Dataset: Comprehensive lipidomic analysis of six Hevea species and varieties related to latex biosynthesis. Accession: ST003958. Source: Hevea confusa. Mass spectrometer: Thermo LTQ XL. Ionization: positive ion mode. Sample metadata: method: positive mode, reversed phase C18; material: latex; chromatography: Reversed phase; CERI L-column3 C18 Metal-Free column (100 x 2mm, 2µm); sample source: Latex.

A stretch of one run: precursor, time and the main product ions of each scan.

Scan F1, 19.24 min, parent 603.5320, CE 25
mz = [109.1002, 111.1172, 135.1175, 145.9465, 171.9998, 185.8745, 309.8307, 434.0348, 464.7972, 603.5326];
height = [25, 18, 26, 17, 16, 16, 17, 22, 19, 999];

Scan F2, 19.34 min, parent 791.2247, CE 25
mz = [109.0275, 121.0277, 124.9607, 160.1157, 213.0526, 231.7848, 522.3804, 562.8093, 682.4183, 697.1646, 789.2106, 791.2203];
height = [121, 999, 120, 139, 272, 141, 132, 156, 132, 188, 230, 790];

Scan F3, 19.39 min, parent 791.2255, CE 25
mz = [113.9003, 121.0276, 133.0639, 168.1855, 181.0968, 213.0530, 299.2650, 397.7736, 424.0681, 471.2649, 632.3561, 757.6506, 791.2274];
height = [100, 999, 91, 103, 95, 170, 108, 104, 106, 129, 107, 106, 712];

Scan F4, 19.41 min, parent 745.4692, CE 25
mz = [102.9969, 104.0335, 461.1986, 485.7097, 584.9893, 585.7697, 681.9221, 708.2952, 722.3315, 745.4768];
height = [97, 106, 172, 103, 103, 103, 109, 95, 131, 999];

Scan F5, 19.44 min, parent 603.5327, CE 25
mz = [111.1146, 145.9408, 232.9975, 282.0850, 433.4066, 462.8718, 468.5380, 603.5333];
height = [34, 33, 33, 29, 32, 35, 31, 999];

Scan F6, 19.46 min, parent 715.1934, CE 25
mz = [113.9663, 121.0280, 131.0618, 211.8031, 307.1491, 307.1906, 417.3382, 593.4424, 601.0985, 697.1827, 698.1819];
height = [110, 999, 125, 129, 124, 99, 108, 121, 111, 936, 172];

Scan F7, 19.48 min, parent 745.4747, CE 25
mz = [115.0134, 153.1168, 179.0565, 247.0733, 278.8776, 422.6866, 463.2195, 745.4734];
height = [93, 103, 95, 104, 104, 101, 174, 999];

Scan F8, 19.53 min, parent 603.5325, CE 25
mz = [106.9093, 122.8892, 150.0907, 160.0320, 161.9908, 251.2153, 262.0421, 282.2844, 385.2961, 431.3548, 603.5337];
height = [29, 36, 29, 33, 37, 34, 36, 32, 35, 31, 999];

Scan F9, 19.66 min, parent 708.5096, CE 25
mz = [439.2041, 495.2653, 551.3282, 607.3909, 611.3837, 623.3878, 663.4531, 708.5110];
height = [32, 400, 610, 640, 21, 21, 999, 165];

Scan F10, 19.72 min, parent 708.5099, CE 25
mz = [439.2016, 495.2654, 551.3279, 607.3904, 663.4528, 708.5107];
height = [30, 378, 573, 667, 999, 204];

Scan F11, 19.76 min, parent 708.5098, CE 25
mz = [439.2012, 495.2651, 551.3278, 607.3906, 663.4528, 708.5106];
height = [21, 282, 434, 566, 999, 216];

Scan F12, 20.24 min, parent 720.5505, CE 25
mz = [110.0647, 161.0028, 169.8290, 170.8064, 191.8390, 210.1539, 217.9408, 604.5410, 605.5486];
height = [65, 57, 58, 58, 74, 60, 59, 146, 999];

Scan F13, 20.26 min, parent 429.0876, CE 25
mz = [115.9252, 120.9949, 121.9268, 164.8478, 167.0539, 209.0999, 284.1498, 359.0280, 419.0892, 429.0859];
height = [155, 107, 125, 115, 174, 156, 137, 999, 208, 845];

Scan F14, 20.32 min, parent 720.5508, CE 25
mz = [121.8886, 134.9496, 190.9113, 328.0498, 360.2103, 369.1123, 517.6898, 520.8573, 605.5481];
height = [65, 70, 60, 55, 60, 57, 73, 68, 999];

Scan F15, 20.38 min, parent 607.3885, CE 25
mz = [109.1005, 135.1160, 176.1560, 252.0863, 416.4099, 495.2638, 551.3261, 552.3285, 558.8510, 583.5156, 605.5496, 607.3893];
height = [42, 54, 38, 54, 45, 223, 728, 134, 45, 50, 999, 831];

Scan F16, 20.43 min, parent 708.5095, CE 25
mz = [495.2636, 551.3272, 607.3895, 663.4516, 664.4588, 706.4688, 708.5128];
height = [34, 147, 337, 999, 49, 41, 28];

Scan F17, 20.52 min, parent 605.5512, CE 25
mz = [133.9351, 206.9072, 208.8644, 218.2175, 221.1949, 272.0818, 314.3581, 326.8220, 390.2449, 421.7724, 452.7714, 477.4007, 605.5489];
height = [64, 59, 52, 56, 66, 64, 53, 57, 51, 63, 57, 56, 999];

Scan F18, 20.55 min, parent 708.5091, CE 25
mz = [147.1554, 194.8999, 359.1000, 361.3472, 462.4241, 478.4167, 495.2598, 496.2653, 503.7513, 521.6638, 551.3242, 607.3896, 608.3938, 617.7892, 663.4519, 664.4556, 668.7469, 706.4512];
height = [27, 28, 38, 35, 31, 33, 94, 41, 32, 31, 263, 464, 49, 30, 999, 81, 30, 33];

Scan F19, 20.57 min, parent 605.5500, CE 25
mz = [104.0383, 132.8498, 135.1546, 137.9380, 219.1182, 441.1883, 492.5952, 605.5496];
height = [64, 75, 71, 60, 67, 56, 62, 999];

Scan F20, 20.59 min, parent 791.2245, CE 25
mz = [121.0278, 123.9477, 186.8237, 213.0535, 213.8481, 232.7652, 263.2624, 434.1936, 514.7632, 618.0274, 697.1835, 791.2193];
height = [999, 87, 90, 236, 87, 82, 95, 88, 100, 84, 157, 664];

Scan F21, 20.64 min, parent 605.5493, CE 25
mz = [128.0244, 150.8964, 167.8858, 176.2116, 255.1483, 333.7601, 363.9930, 375.3137, 418.0664, 448.7632, 514.1072, 578.1844, 605.5483];
height = [59, 70, 63, 68, 60, 70, 76, 63, 70, 78, 68, 79, 999];

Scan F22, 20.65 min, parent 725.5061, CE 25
mz = [107.1100, 130.9208, 169.0018, 270.1790, 494.5790, 627.5313, 628.5214, 666.5077, 719.7259, 725.5152];
height = [279, 320, 328, 260, 257, 852, 396, 300, 332, 999];

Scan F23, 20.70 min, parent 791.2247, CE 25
mz = [103.0457, 121.0277, 135.1220, 213.0540, 410.1150, 414.3778, 508.4678, 557.1151, 562.0352, 615.4846, 775.7839, 791.2256];
height = [86, 999, 91, 248, 91, 96, 96, 94, 83, 102, 109, 664];

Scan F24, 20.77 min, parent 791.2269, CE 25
mz = [121.0276, 184.0720, 213.0543, 244.1695, 333.8346, 369.3515, 505.5824, 723.9343, 791.2228];
height = [999, 115, 298, 85, 95, 86, 94, 101, 703];

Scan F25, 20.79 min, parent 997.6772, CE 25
mz = [102.1209, 151.8331, 165.9866, 208.7883, 210.8540, 267.2063, 287.9132, 317.1250, 322.9943, 361.7645, 380.8423, 730.0305, 951.3738, 997.6736];
height = [43, 55, 48, 50, 63, 48, 48, 50, 57, 61, 48, 53, 54, 999];

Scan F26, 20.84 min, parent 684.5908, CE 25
mz = [135.1171, 137.0770, 137.1318, 173.9991, 180.1825, 194.7684, 196.1308, 255.0748, 300.1979, 334.7961, 559.0300, 577.8157, 584.4348, 654.7578];
height = [731, 708, 999, 697, 798, 739, 830, 965, 739, 814, 762, 725, 682, 689];

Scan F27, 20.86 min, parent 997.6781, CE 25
mz = [345.0112, 394.2259, 425.8681, 481.0045, 663.7829, 897.3356, 979.2434, 997.6764];
height = [63, 52, 54, 70, 62, 57, 55, 999];

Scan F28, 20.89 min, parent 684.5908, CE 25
mz = [118.9242, 121.0363, 159.0152, 170.1774, 189.8470, 194.1228, 369.0694, 492.7090, 529.3480];
height = [825, 897, 847, 999, 917, 846, 886, 954, 938];

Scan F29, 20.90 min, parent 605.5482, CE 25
mz = [135.8557, 138.8532, 151.1430, 250.7950, 250.9809, 334.2645, 398.3665, 487.5399, 580.4839, 605.5483];
height = [73, 87, 73, 73, 71, 74, 82, 77, 79, 999];

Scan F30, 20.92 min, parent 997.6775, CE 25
mz = [105.1179, 137.8469, 145.9460, 160.9173, 160.9453, 195.7678, 504.5227, 523.5975, 574.4857, 600.3147, 792.7035, 892.4731, 917.8818, 997.6753];
height = [103, 98, 85, 104, 89, 108, 98, 121, 106, 109, 107, 102, 113, 999];

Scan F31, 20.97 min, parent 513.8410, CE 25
mz = [128.0288, 169.0617, 174.0152, 293.2209, 325.7418, 506.9810];
height = [768, 855, 707, 999, 855, 943];

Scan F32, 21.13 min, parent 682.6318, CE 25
mz = [147.8835, 262.2530, 271.1870, 280.2625, 393.1040, 507.9791, 523.0781, 569.8489, 646.6163, 664.6226, 665.6282, 666.2508, 682.6308];
height = [71, 133, 66, 240, 75, 68, 59, 77, 115, 999, 374, 61, 450];

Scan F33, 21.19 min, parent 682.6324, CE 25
mz = [116.1008, 159.9519, 172.2155, 206.7911, 228.9843, 262.2513, 280.2636, 475.2556, 534.4367, 646.6076, 647.6063, 664.6207, 665.6217, 682.6331];
height = [85, 92, 98, 112, 87, 145, 251, 103, 83, 215, 129, 999, 346, 643];

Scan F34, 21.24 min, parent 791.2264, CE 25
mz = [121.0276, 156.0748, 177.9095, 213.0537, 448.8333, 465.3813, 489.4074, 586.7571, 669.4520, 751.2342, 757.3992, 789.2015, 791.2241];
height = [999, 99, 108, 265, 116, 110, 99, 104, 135, 118, 107, 223, 842];

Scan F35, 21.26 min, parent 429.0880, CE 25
mz = [116.9637, 164.8471, 241.2055, 286.0101, 359.0267, 378.7491, 401.0408, 419.0854, 429.0876];
height = [157, 121, 137, 131, 604, 147, 120, 390, 999];

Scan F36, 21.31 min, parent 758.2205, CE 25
mz = [134.0506, 201.2558, 227.1273, 243.1869, 299.0614, 453.7351, 483.3624, 484.3767, 503.0976, 512.8568, 551.5010, 556.1475, 758.2278];
height = [321, 264, 746, 279, 988, 293, 999, 358, 385, 307, 460, 242, 428];

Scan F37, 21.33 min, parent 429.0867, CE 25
mz = [133.1036, 134.9895, 209.1022, 216.2219, 222.8335, 247.0886, 274.3447, 359.0277, 419.0840, 423.0666, 429.0877];
height = [158, 150, 216, 140, 138, 147, 134, 495, 202, 139, 999];

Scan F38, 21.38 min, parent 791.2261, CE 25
mz = [121.0276, 126.1364, 189.9856, 213.0535, 228.1709, 353.2452, 685.2312, 789.2048, 791.2240];
height = [999, 79, 85, 281, 72, 71, 74, 207, 699];

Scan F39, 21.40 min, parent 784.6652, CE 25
mz = [100.8847, 156.1142, 182.8892, 185.9743, 225.2843, 259.8356, 428.4854, 520.3265, 537.6889, 781.3975, 782.8486];
height = [411, 543, 408, 529, 420, 489, 594, 534, 512, 507, 999];

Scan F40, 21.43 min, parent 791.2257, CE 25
mz = [121.0277, 128.0138, 161.7959, 170.7997, 213.0541, 244.7495, 337.2370, 435.8002, 480.6789, 639.7745, 697.1714, 789.2064, 791.2237];
height = [999, 92, 89, 99, 267, 76, 95, 82, 96, 84, 169, 151, 696];

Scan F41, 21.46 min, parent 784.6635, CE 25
mz = [111.9108, 179.8703, 205.1253, 236.9805, 495.9385, 501.4660, 531.3928, 685.8818, 734.3225, 782.8439];
height = [785, 675, 655, 848, 699, 895, 821, 793, 754, 999];

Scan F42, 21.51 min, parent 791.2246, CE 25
mz = [121.0277, 213.0540, 275.9128, 279.6958, 280.2344, 366.2866, 460.0004, 504.8180, 697.1843, 789.2130, 791.2238];
height = [999, 220, 101, 91, 83, 83, 89, 87, 149, 180, 805];

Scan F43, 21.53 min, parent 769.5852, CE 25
mz = [103.1083, 165.0424, 211.1031, 225.1274, 368.3431, 371.9673, 419.0714, 632.2112, 705.0892, 733.6032, 746.8073, 769.5886];
height = [185, 152, 149, 171, 210, 156, 158, 166, 177, 999, 181, 293];

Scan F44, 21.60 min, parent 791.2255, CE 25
mz = [103.0502, 112.0001, 121.0276, 130.8622, 171.0961, 213.0535, 220.8341, 322.3847, 466.1204, 561.5471, 695.8120, 697.1840, 701.3414, 752.5100, 789.2145, 791.2237];
height = [101, 84, 999, 92, 97, 250, 85, 103, 104, 98, 94, 152, 125, 95, 135, 684];

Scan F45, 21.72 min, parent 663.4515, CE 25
mz = [107.0192, 213.9101, 334.8033, 362.8837, 424.9241, 439.2074, 479.7481, 495.2640, 551.3257, 607.3912, 642.9731, 656.6324, 663.4514];
height = [173, 188, 167, 199, 228, 266, 166, 890, 851, 835, 175, 186, 999];

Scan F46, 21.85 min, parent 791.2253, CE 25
mz = [121.0278, 201.8188, 213.0536, 273.9580, 312.7310, 336.9902, 418.9249, 431.7466, 674.8012, 697.1819, 789.2078, 791.2236];
height = [999, 83, 308, 89, 87, 107, 117, 91, 79, 145, 197, 717];

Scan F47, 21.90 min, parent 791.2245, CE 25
mz = [109.1144, 111.0913, 121.0276, 149.9412, 156.0715, 173.0922, 193.9367, 213.0540, 302.9407, 367.0166, 379.7779, 390.4574, 431.8822, 440.3751, 511.1102, 619.0808, 698.1973, 791.2222];
height = [92, 101, 999, 90, 89, 86, 90, 397, 90, 99, 86, 104, 83, 99, 97, 81, 105, 839];

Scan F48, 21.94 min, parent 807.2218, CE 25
mz = [112.0112, 213.0527, 307.8733, 457.6712, 486.8294, 678.2145, 740.1991, 779.7781, 789.2044];
height = [125, 863, 115, 128, 145, 131, 145, 131, 999];

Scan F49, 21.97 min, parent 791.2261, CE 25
mz = [101.0000, 121.0278, 210.0246, 213.0529, 281.8845, 366.0775, 527.0318, 658.0387, 697.1926, 741.6475, 789.2082, 791.2239];
height = [79, 999, 85, 269, 87, 98, 83, 89, 130, 84, 158, 768];

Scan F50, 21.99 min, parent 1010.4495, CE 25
mz = [102.0871, 153.0484, 176.0486, 202.9360, 335.7502, 368.9844, 579.7665, 614.4811, 702.2573, 801.0001, 938.8094];
height = [982, 874, 765, 725, 803, 863, 934, 850, 999, 866, 945];

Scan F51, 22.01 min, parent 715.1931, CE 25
mz = [104.0357, 108.9615, 121.0279, 160.9633, 219.9751, 257.9801, 334.0118, 340.9343, 396.3741, 407.8149, 554.8401, 613.5315, 644.6349, 697.1808, 698.1943];
height = [121, 138, 999, 133, 129, 159, 127, 137, 151, 140, 127, 115, 162, 881, 249];

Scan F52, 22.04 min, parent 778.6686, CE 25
mz = [101.0977, 133.0610, 204.0772, 230.0161, 238.9943, 279.9502, 328.6873, 358.4290, 640.9864, 652.2339, 735.5508];
height = [859, 999, 849, 744, 817, 920, 768, 867, 921, 859, 810];

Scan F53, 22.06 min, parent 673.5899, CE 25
mz = [128.0648, 273.9324, 487.0387, 653.6185, 673.5896];
height = [48, 55, 49, 175, 999];

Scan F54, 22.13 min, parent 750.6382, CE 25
mz = [108.0513, 109.1004, 121.1008, 123.1140, 149.1315, 152.8282, 184.0967, 264.2936, 315.2087, 330.0969, 469.8040, 621.4447, 653.3881, 673.5855];
height = [607, 673, 698, 599, 999, 546, 741, 553, 530, 672, 630, 587, 584, 865];

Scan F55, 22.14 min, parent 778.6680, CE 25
mz = [100.9278, 113.0387, 143.1387, 146.1327, 168.0998, 171.0694, 176.1042, 210.0060, 267.1366, 554.5001, 594.6785, 608.6851, 648.5287, 722.5510, 750.0406];
height = [907, 989, 921, 884, 999, 854, 835, 763, 769, 789, 778, 978, 884, 787, 957];

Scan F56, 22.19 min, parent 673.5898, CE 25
mz = [139.1208, 205.1577, 336.2560, 386.0365, 472.4293, 534.1337, 653.6247, 671.6352, 673.5895];
height = [60, 66, 69, 65, 74, 65, 281, 89, 999];

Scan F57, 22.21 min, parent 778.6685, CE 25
mz = [111.1150, 154.1341, 154.8474, 244.1555, 260.8281, 391.9458, 672.9158];
height = [720, 917, 805, 856, 903, 999, 877];

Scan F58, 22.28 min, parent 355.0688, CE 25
mz = [127.0230, 133.1038, 146.0539, 153.1274, 264.9315, 285.0072, 304.2975, 326.7527, 345.0663, 355.0691];
height = [65, 134, 69, 62, 62, 69, 58, 62, 177, 999];

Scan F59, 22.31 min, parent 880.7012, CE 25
mz = [106.0572, 106.0614, 107.1318, 128.8979, 128.9301, 161.8771, 168.0651, 171.0188, 242.2821, 397.3829, 420.7116, 430.2199, 466.3112, 480.9071, 502.7102, 560.8096, 580.5031, 618.2221, 693.2366, 848.4286, 862.9526];
height = [371, 383, 435, 445, 440, 486, 683, 507, 474, 799, 524, 454, 999, 420, 525, 585, 411, 466, 437, 407, 451];

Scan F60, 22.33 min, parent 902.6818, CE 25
mz = [255.2822, 414.1628, 531.6191, 580.7369, 902.6800];
height = [17, 15, 15, 15, 999];

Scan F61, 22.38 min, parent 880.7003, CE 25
mz = [206.1834, 216.9892, 225.2180, 254.0406, 350.9313, 397.3828, 414.3012, 466.3170, 485.1070, 564.1196, 587.0193, 853.4406];
height = [413, 442, 396, 442, 450, 999, 429, 887, 483, 574, 486, 472];

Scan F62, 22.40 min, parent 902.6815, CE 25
mz = [136.9729, 270.1147, 301.9514, 317.7729, 365.0962, 398.8993, 678.7507, 884.7146, 890.2700, 902.6807];
height = [16, 17, 17, 16, 17, 19, 20, 16, 18, 999];

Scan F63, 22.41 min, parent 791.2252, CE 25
mz = [121.0276, 213.0533, 290.8699, 327.2291, 341.6832, 423.1710, 431.1838, 457.3700, 476.3319, 556.2786, 717.2418, 719.7816, 789.2010, 789.6165, 791.2255];
height = [999, 290, 70, 80, 67, 75, 75, 73, 83, 70, 65, 87, 134, 508, 795];
